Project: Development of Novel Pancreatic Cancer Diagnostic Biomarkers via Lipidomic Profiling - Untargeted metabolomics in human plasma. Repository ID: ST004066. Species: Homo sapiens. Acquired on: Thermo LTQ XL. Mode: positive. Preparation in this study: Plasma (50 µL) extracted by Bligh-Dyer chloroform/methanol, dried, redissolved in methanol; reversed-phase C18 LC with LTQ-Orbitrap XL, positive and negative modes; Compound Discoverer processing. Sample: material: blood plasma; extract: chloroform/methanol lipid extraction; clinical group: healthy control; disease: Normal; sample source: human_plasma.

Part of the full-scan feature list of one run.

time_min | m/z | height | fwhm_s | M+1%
1.50 | 359.202 | 2.6e6 | 5 | -
1.56 | 135.101 | 1.0e6 | 2 | -
1.62 | 145.017 | 1.1e6 | 7 | -
1.68 | 376.258 | 4.2e7 | 12 | -
1.68 | 398.240 | 9.1e6 | 18 | -
1.70 | 79.075 | 4.7e6 | 129 | -
1.71 | 393.285 | 2.4e7 | 16 | 23
1.71 | 377.262 | 9.2e6 | 12 | -
1.71 | 399.243 | 2.0e6 | 14 | -
1.73 | 61.064 | 1.4e7 | 152 | -
1.78 | 121.122 | 5.0e7 | 59 | 8
1.78 | 103.111 | 2.3e7 | 152 | 7
2.00 | 145.017 | 1.4e6 | 69 | -
2.01 | 316.247 | 9.9e5 | 8 | -
2.10 | 189.096 | 6.6e5 | 6 | -
2.20 | 260.236 | 3.4e6 | 8 | -
2.32 | 135.101 | 1.1e6 | 66 | -
2.43 | 260.192 | 7.1e5 | 11 | -
2.71 | 302.143 | 1.2e6 | 44 | -
2.79 | 288.289 | 3.3e6 | 10 | -
2.86 | 281.171 | 5.8e6 | 7 | -
2.86 | 276.216 | 1.8e6 | 5 | -
2.86 | 185.117 | 1.4e6 | 7 | -
2.86 | 313.143 | 1.4e6 | 4 | -
2.87 | 259.190 | 2.0e7 | 7 | -
2.91 | 260.236 | 3.2e6 | 5 | -
2.95 | 205.085 | 5.2e6 | 54 | -
2.97 | 205.074 | 1.1e6 | 4 | -
3.05 | 393.310 | 2.6e7 | 5 | 25
3.06 | 288.289 | 1.9e6 | 7 | -
3.06 | 415.292 | 1.2e6 | 3 | -
3.10 | 290.283 | 3.7e6 | 9 | -
3.11 | 302.143 | 1.4e6 | 21 | -
3.12 | 358.294 | 1.1e6 | 4 | -
3.16 | 149.023 | 4.2e6 | 54 | -
3.17 | 301.140 | 8.5e6 | 47 | -
3.25 | 279.158 | 2.4e7 | 54 | 18
3.25 | 199.169 | 1.7e7 | 5 | 13
3.25 | 287.221 | 1.4e7 | 5 | 18
3.25 | 304.247 | 9.0e6 | 5 | 17
3.25 | 309.202 | 8.0e6 | 6 | -
3.26 | 111.116 | 3.8e6 | 5 | -
3.34 | 260.193 | 7.9e5 | 10 | -
3.46 | 468.307 | 1.6e6 | 4 | -
3.48 | 542.322 | 1.5e6 | 4 | -
3.50 | 301.215 | 2.5e6 | 4 | -
3.50 | 318.242 | 9.8e5 | 2 | -
3.50 | 309.203 | 9.1e5 | 3 | -
3.51 | 323.197 | 9.0e5 | 2 | -
3.54 | 135.101 | 8.0e5 | 25 | -
3.61 | 494.323 | 3.2e6 | 4 | 25
3.73 | 568.337 | 1.5e6 | 3 | -
3.74 | 544.338 | 2.6e6 | 5 | -
3.74 | 316.320 | 2.0e6 | 9 | -
3.78 | 520.338 | 1.3e7 | 5 | 27
3.78 | 542.319 | 7.6e5 | 2 | -
3.80 | 303.231 | 3.8e6 | 4 | -
3.85 | 214.252 | 1.0e6 | 5 | -
3.86 | 288.267 | 1.3e6 | 5 | -
3.88 | 327.231 | 4.1e6 | 4 | -
3.88 | 349.213 | 1.6e6 | 3 | -
3.89 | 344.257 | 4.9e6 | 4 | 21
3.93 | 135.101 | 6.3e5 | 5 | -
3.94 | 518.319 | 1.3e6 | 7 | -
3.98 | 496.337 | 2.7e7 | 7 | 27
4.07 | 522.353 | 1.2e7 | 5 | 29
4.10 | 230.247 | 5.1e6 | 16 | -
4.10 | 316.320 | 2.1e6 | 7 | -
4.10 | 318.314 | 2.0e6 | 6 | -
4.10 | 372.310 | 1.8e6 | 2 | -
4.11 | 301.140 | 3.6e6 | 23 | -
4.13 | 283.262 | 1.4e6 | 9 | -
4.13 | 510.354 | 1.3e6 | 2 | -
4.14 | 480.343 | 2.6e6 | 5 | -
4.17 | 256.262 | 8.2e6 | 4 | 17
4.18 | 325.309 | 7.0e6 | 15 | 23
4.18 | 343.319 | 4.4e6 | 14 | -
4.18 | 280.161 | 3.0e6 | 23 | -
4.21 | 510.354 | 2.0e6 | 3 | -
4.21 | 365.302 | 1.3e6 | 7 | -
4.21 | 199.169 | 1.3e6 | 4 | -
4.25 | 482.359 | 6.0e6 | 4 | -
4.27 | 282.278 | 7.6e6 | 4 | -
4.28 | 228.231 | 1.9e7 | 4 | 15
4.28 | 279.158 | 1.7e7 | 23 | -
4.28 | 205.085 | 3.3e6 | 23 | -
4.28 | 270.278 | 3.1e6 | 4 | -
4.28 | 269.225 | 1.4e6 | 2 | -
4.30 | 346.273 | 1.8e6 | 3 | -
4.31 | 508.374 | 1.9e6 | 4 | -
4.36 | 284.294 | 1.8e6 | 3 | -
4.36 | 283.273 | 1.5e6 | 2 | -
4.36 | 199.168 | 1.2e6 | 12 | -
4.37 | 374.325 | 1.7e6 | 3 | -
4.40 | 546.351 | 1.6e6 | 3 | -
4.42 | 228.195 | 7.6e5 | 3 | -
4.43 | 524.368 | 1.3e7 | 6 | 28
4.43 | 104.114 | 6.4e5 | 3 | -
4.47 | 298.309 | 9.5e6 | 4 | 21
4.52 | 242.247 | 4.2e6 | 4 | -
4.52 | 228.195 | 1.4e6 | 2 | -
4.53 | 270.278 | 1.4e7 | 3 | 17
4.57 | 334.310 | 1.1e6 | 2 | -
4.63 | 413.265 | 4.6e6 | 8 | 24
4.63 | 284.294 | 3.4e6 | 4 | -
4.64 | 424.340 | 1.1e6 | 7 | -
4.65 | 149.023 | 2.8e6 | 27 | -
4.66 | 391.283 | 2.7e7 | 7 | 26
4.69 | 310.309 | 1.4e7 | 4 | 22
4.69 | 371.315 | 4.7e6 | 5 | -
4.69 | 332.291 | 3.4e6 | 3 | -
4.73 | 312.325 | 3.4e6 | 4 | -
4.75 | 298.309 | 2.5e6 | 4 | -
4.76 | 256.262 | 4.6e7 | 5 | 18
4.81 | 336.325 | 5.3e6 | 4 | 23
4.82 | 311.305 | 1.2e6 | 3 | -
4.83 | 312.325 | 1.5e6 | 3 | -
4.85 | 199.168 | 7.4e5 | 16 | -
4.91 | 324.325 | 4.4e5 | 2 | -
4.93 | 326.340 | 9.7e6 | 4 | 23
4.97 | 282.278 | 7.5e5 | 11 | -
5.00 | 298.309 | 9.3e6 | 4 | 19
5.00 | 270.278 | 3.0e6 | 4 | -
5.03 | 352.356 | 7.9e5 | 3 | -
5.03 | 104.114 | 5.0e5 | 6 | -
5.09 | 312.325 | 1.0e6 | 5 | -
5.10 | 407.384 | 1.2e6 | 14 | -
5.14 | 338.340 | 4.7e7 | 6 | 25
5.14 | 675.674 | 2.3e6 | 4 | 43
5.15 | 435.358 | 1.3e7 | 5 | 25
5.15 | 360.322 | 5.0e6 | 6 | 23
5.15 | 457.340 | 1.3e6 | 4 | -
5.15 | 323.233 | 1.1e6 | 3 | -
5.21 | 340.355 | 4.7e6 | 4 | 22
5.24 | 391.283 | 8.7e5 | 30 | -
5.24 | 366.322 | 7.9e5 | 2 | -
5.25 | 284.293 | 3.6e7 | 6 | 20
5.27 | 445.366 | 7.0e5 | 3 | -
5.32 | 298.309 | 1.1e6 | 5 | -
5.33 | 340.320 | 5.3e5 | 3 | -
5.36 | 301.140 | 2.5e6 | 52 | -
5.36 | 260.193 | 4.6e5 | 14 | -
5.37 | 199.168 | 5.8e5 | 17 | -
5.37 | 135.101 | 4.8e5 | 15 | -
5.38 | 287.220 | 4.4e5 | 12 | -
5.39 | 104.115 | 4.0e5 | 4 | -
5.49 | 400.341 | 7.6e5 | 16 | -
5.50 | 308.293 | 1.3e6 | 4 | -
5.53 | 242.283 | 4.1e6 | 15 | -
5.57 | 431.350 | 3.4e6 | 5 | 29
5.58 | 429.371 | 4.4e6 | 5 | 30
5.59 | 243.286 | 6.8e5 | 14 | -
5.63 | 340.356 | 1.6e6 | 4 | -
5.64 | 531.406 | 7.5e5 | 3 | -
5.66 | 258.278 | 2.0e7 | 28 | 18
5.66 | 366.371 | 1.4e6 | 4 | -
5.66 | 536.429 | 6.2e5 | 25 | -
5.68 | 281.171 | 4.4e5 | 8 | -
5.71 | 675.541 | 9.6e5 | 5 | -
5.81 | 442.352 | 1.4e6 | 5 | -
5.81 | 701.557 | 1.1e6 | 6 | -
5.89 | 281.171 | 5.2e5 | 15 | -
5.91 | 209.051 | 3.7e5 | 6 | -
5.93 | 429.371 | 8.9e5 | 6 | -
5.93 | 426.356 | 6.5e5 | 20 | -
5.94 | 135.101 | 4.2e5 | 34 | -
6.00 | 689.557 | 3.7e5 | 2 | -
6.02 | 287.221 | 3.5e5 | 6 | -
6.03 | 209.051 | 3.3e5 | 5 | -
6.07 | 104.114 | 3.3e5 | 29 | -
6.09 | 780.552 | 6.9e5 | 7 | 46
6.18 | 281.171 | 2.3e5 | 2 | -
6.18 | 260.192 | 2.2e5 | 6 | -
6.21 | 756.551 | 2.4e5 | 3 | -
6.23 | 680.479 | 2.4e5 | 2 | -
6.24 | 663.451 | 1.0e6 | 6 | 49
6.28 | 703.572 | 2.7e6 | 5 | 41
6.35 | 806.566 | 5.5e5 | 7 | 52
6.42 | 379.352 | 2.5e6 | 6 | 20
6.42 | 301.140 | 2.1e5 | 8 | -
6.42 | 209.051 | 1.5e5 | 9 | -
6.47 | 782.567 | 7.7e5 | 6 | 50
6.59 | 758.566 | 1.1e6 | 9 | 45
6.69 | 258.278 | 1.6e6 | 10 | 17
6.69 | 209.050 | 2.6e5 | 11 | -
6.70 | 195.035 | 2.1e5 | 10 | -
6.70 | 83.046 | 2.1e5 | 8 | -
6.71 | 281.171 | 2.4e5 | 4 | -
6.73 | 429.371 | 7.8e5 | 10 | 31
6.82 | 281.170 | 2.1e5 | 2 | -
6.83 | 199.168 | 2.8e5 | 14 | -
6.84 | 808.582 | 2.6e5 | 8 | -
6.86 | 784.582 | 1.2e6 | 5 | 47
6.86 | 792.586 | 3.9e5 | 4 | -
6.90 | 369.349 | 1.8e6 | 5 | 28
6.90 | 61.064 | 3.7e6 | 10 | -
6.90 | 742.572 | 1.0e6 | 5 | 43
6.92 | 768.587 | 1.7e6 | 4 | 50
6.92 | 772.582 | 3.3e5 | 2 | -
6.95 | 279.158 | 5.0e6 | 12 | 17
6.95 | 205.085 | 9.4e5 | 12 | -
6.95 | 391.282 | 4.8e5 | 10 | -
6.95 | 199.168 | 3.5e5 | 6 | -
6.96 | 301.140 | 1.6e6 | 6 | 16
6.96 | 149.022 | 8.9e5 | 6 | -
6.96 | 794.603 | 3.3e5 | 3 | -
6.97 | 259.189 | 1.7e6 | 21 | 15
6.97 | 281.171 | 3.5e5 | 3 | -
6.98 | 209.051 | 3.1e5 | 6 | -
6.99 | 731.604 | 3.8e5 | 6 | 42
7.05 | 834.598 | 1.5e5 | 5 | -
7.11 | 760.583 | 9.1e5 | 8 | 45
7.23 | 810.597 | 4.7e5 | 7 | 48
7.25 | 260.192 | 1.4e5 | 16 | -
7.31 | 786.598 | 7.7e5 | 13 | -
7.34 | 787.601 | 3.8e5 | 11 | -
7.40 | 185.092 | 1.4e5 | 4 | -
7.48 | 302.143 | 5.4e5 | 9 | -
7.49 | 272.294 | 4.1e5 | 11 | -
7.53 | 195.035 | 3.0e5 | 9 | -
7.62 | 812.614 | 3.0e5 | 4 | -
7.66 | 195.035 | 2.6e5 | 4 | -
7.69 | 480.512 | 2.3e6 | 10 | 34
7.74 | 304.247 | 3.4e5 | 16 | -
7.75 | 205.085 | 1.9e6 | 30 | -
7.75 | 280.161 | 1.6e6 | 30 | -
7.75 | 135.101 | 4.0e5 | 44 | -
7.77 | 259.189 | 2.8e6 | 34 | 15
7.77 | 149.023 | 1.8e6 | 17 | -
7.77 | 199.168 | 4.8e5 | 44 | -
7.77 | 287.220 | 4.6e5 | 33 | -
7.77 | 325.309 | 3.3e5 | 3 | -
7.78 | 391.283 | 7.1e5 | 17 | -
7.80 | 279.158 | 9.5e6 | 30 | -
7.91 | 759.635 | 5.2e5 | 6 | -
8.02 | 788.614 | 3.9e5 | 7 | -
8.11 | 811.666 | 3.1e5 | 6 | -
8.21 | 270.315 | 4.1e6 | 13 | 20
8.31 | 286.309 | 1.9e7 | 40 | 20
8.40 | 122.125 | 4.9e5 | 17 | -
8.41 | 564.461 | 6.9e5 | 30 | -
8.72 | 508.543 | 2.1e6 | 11 | 36
8.79 | 391.283 | 6.2e5 | 49 | -
8.81 | 258.278 | 1.6e6 | 49 | -
8.81 | 122.125 | 4.9e5 | 48 | -
8.90 | 301.140 | 6.3e6 | 36 | 18
8.90 | 281.171 | 1.2e6 | 34 | -
8.90 | 309.202 | 5.5e5 | 8 | -
8.90 | 157.083 | 4.9e5 | 11 | -
8.98 | 463.446 | 5.0e6 | 9 | 29
9.02 | 787.666 | 3.5e5 | 6 | -
9.08 | 813.682 | 5.8e5 | 11 | -
9.21 | 260.193 | 3.5e5 | 10 | -
9.26 | 287.302 | 8.0e5 | 5 | -
9.38 | 287.312 | 8.7e5 | 45 | -
9.41 | 199.168 | 4.1e5 | 27 | -
9.58 | 83.046 | 5.1e5 | 12 | -
9.58 | 122.125 | 4.5e5 | 12 | -
9.78 | 199.168 | 3.8e5 | 11 | -
9.87 | 122.125 | 4.3e5 | 9 | -
9.98 | 83.046 | 6.5e5 | 51 | -
10.00 | 536.574 | 9.3e5 | 11 | -
10.01 | 258.278 | 2.3e6 | 97 | -
10.17 | 287.312 | 9.1e5 | 17 | -
10.24 | 199.168 | 3.8e5 | 6 | -
10.60 | 199.168 | 3.8e5 | 6 | -
10.66 | 287.313 | 6.0e5 | 9 | -
10.87 | 287.293 | 4.9e5 | 9 | -
10.87 | 413.265 | 4.1e5 | 9 | -
10.87 | 260.192 | 3.7e5 | 5 | -
10.88 | 279.158 | 1.0e7 | 493 | -
11.01 | 287.293 | 5.3e5 | 20 | -
11.02 | 205.085 | 1.9e6 | 495 | -
11.02 | 83.046 | 5.8e5 | 38 | -
11.02 | 122.125 | 5.3e5 | 316 | -
11.26 | 413.265 | 3.8e5 | 4 | -
11.33 | 287.313 | 4.1e5 | 2 | -
11.41 | 287.292 | 4.2e5 | 5 | -
11.45 | 135.101 | 3.2e5 | 3 | -
11.49 | 287.293 | 4.5e5 | 4 | -
11.50 | 83.046 | 4.6e5 | 3 | -
11.59 | 260.193 | 3.3e5 | 12 | -
11.90 | 287.313 | 6.2e5 | 4 | -
11.90 | 135.101 | 3.8e5 | 3 | -
11.93 | 287.294 | 5.2e5 | 4 | -
11.99 | 287.313 | 5.0e5 | 8 | -
12.00 | 135.101 | 3.8e5 | 14 | -
12.21 | 287.293 | 5.0e5 | 3 | -
12.21 | 413.265 | 3.5e5 | 5 | -
12.25 | 185.092 | 4.1e5 | 8 | -
12.27 | 135.101 | 3.3e5 | 3 | -
12.34 | 287.313 | 4.3e5 | 5 | -
12.41 | 369.350 | 4.9e5 | 26 | -
12.67 | 367.335 | 1.1e6 | 14 | -
12.91 | 135.101 | 3.4e5 | 26 | -
12.94 | 304.247 | 3.7e5 | 34 | -
12.94 | 413.265 | 3.3e5 | 13 | -
13.09 | 260.192 | 3.2e5 | 9 | -
13.41 | 533.525 | 1.3e6 | 13 | -
13.42 | 209.051 | 8.7e5 | 495 | -
13.62 | 260.193 | 3.6e5 | 3 | -
13.68 | 287.221 | 4.3e5 | 168 | -
13.69 | 280.161 | 1.7e6 | 491 | -
13.69 | 391.283 | 8.2e5 | 170 | -
13.69 | 135.101 | 3.6e5 | 8 | -
13.69 | 260.193 | 3.6e5 | 2 | -
13.71 | 199.169 | 4.4e5 | 386 | -
13.81 | 304.247 | 3.9e5 | 31 | -
13.83 | 135.101 | 3.2e5 | 6 | -
13.95 | 149.023 | 1.8e6 | 496 | -
14.18 | 304.247 | 3.7e5 | 5 | -
14.37 | 304.247 | 3.7e5 | 9 | -
14.56 | 304.247 | 3.7e5 | 17 | -
14.73 | 413.265 | 5.2e5 | 126 | -
14.92 | 304.247 | 3.8e5 | 8 | -
15.46 | 369.350 | 7.9e5 | 39 | -
15.46 | 195.035 | 2.6e5 | 4 | -
15.69 | 304.247 | 2.8e5 | 5 | -
15.84 | 143.045 | 3.3e5 | 42 | -
15.98 | 304.247 | 3.6e5 | 12 | -
16.12 | 304.247 | 3.5e5 | 10 | -
16.22 | 122.125 | 3.6e5 | 11 | -
16.34 | 301.140 | 1.1e7 | 112 | 17
16.34 | 281.171 | 2.0e6 | 504 | -
16.34 | 309.203 | 8.2e5 | 109 | -
16.34 | 185.092 | 5.1e5 | 291 | -
16.34 | 413.265 | 5.1e5 | 89 | -
16.34 | 304.247 | 3.9e5 | 5 | -
16.45 | 304.247 | 3.7e5 | 3 | -
16.80 | 287.221 | 4.3e5 | 92 | -
17.25 | 195.035 | 5.9e5 | 23 | -
17.35 | 467.537 | 5.2e5 | 4 | -
17.38 | 466.533 | 1.3e6 | 10 | -
17.49 | 104.114 | 8.1e5 | 21 | -
17.52 | 157.083 | 9.4e5 | 21 | -
17.53 | 83.046 | 4.0e6 | 11 | -
17.53 | 226.951 | 2.9e6 | 7 | -
17.53 | 90.976 | 2.5e6 | 8 | -
17.53 | 158.963 | 2.4e6 | 8 | -
17.54 | 118.122 | 6.6e5 | 9 | -
17.54 | 134.117 | 6.1e5 | 2 | -
17.63 | 191.032 | 3.9e6 | 2 | -
17.67 | 189.096 | 3.5e7 | 8 | 9
17.67 | 205.074 | 3.0e7 | 10 | 7
17.67 | 145.017 | 2.3e7 | 10 | -
17.67 | 129.039 | 8.1e6 | 8 | -
17.67 | 161.065 | 6.4e6 | 9 | -
17.67 | 177.043 | 2.6e6 | 10 | -
17.67 | 303.077 | 1.8e6 | 3 | -
17.67 | 274.974 | 1.6e6 | 8 | -
17.67 | 191.022 | 4.6e6 | 6 | -
17.67 | 259.023 | 2.9e6 | 5 | -
17.83 | 121.122 | 3.7e7 | 36 | -
18.11 | 121.122 | 4.3e7 | 10 | -
18.11 | 62.068 | 5.2e5 | 8 | -
18.20 | 121.122 | 4.2e7 | 16 | -
18.21 | 191.022 | 5.1e5 | 10 | -
18.42 | 316.308 | 5.6e5 | 5 | -
18.49 | 121.122 | 3.8e7 | 2 | -
18.51 | 121.122 | 3.9e7 | 4 | -
18.60 | 121.122 | 4.6e7 | 15 | -
18.87 | 121.122 | 4.2e7 | 2 | -
19.31 | 121.122 | 4.7e7 | 54 | -
19.78 | 302.143 | 6.2e5 | 5 | -
19.84 | 260.192 | 6.5e5 | 7 | -
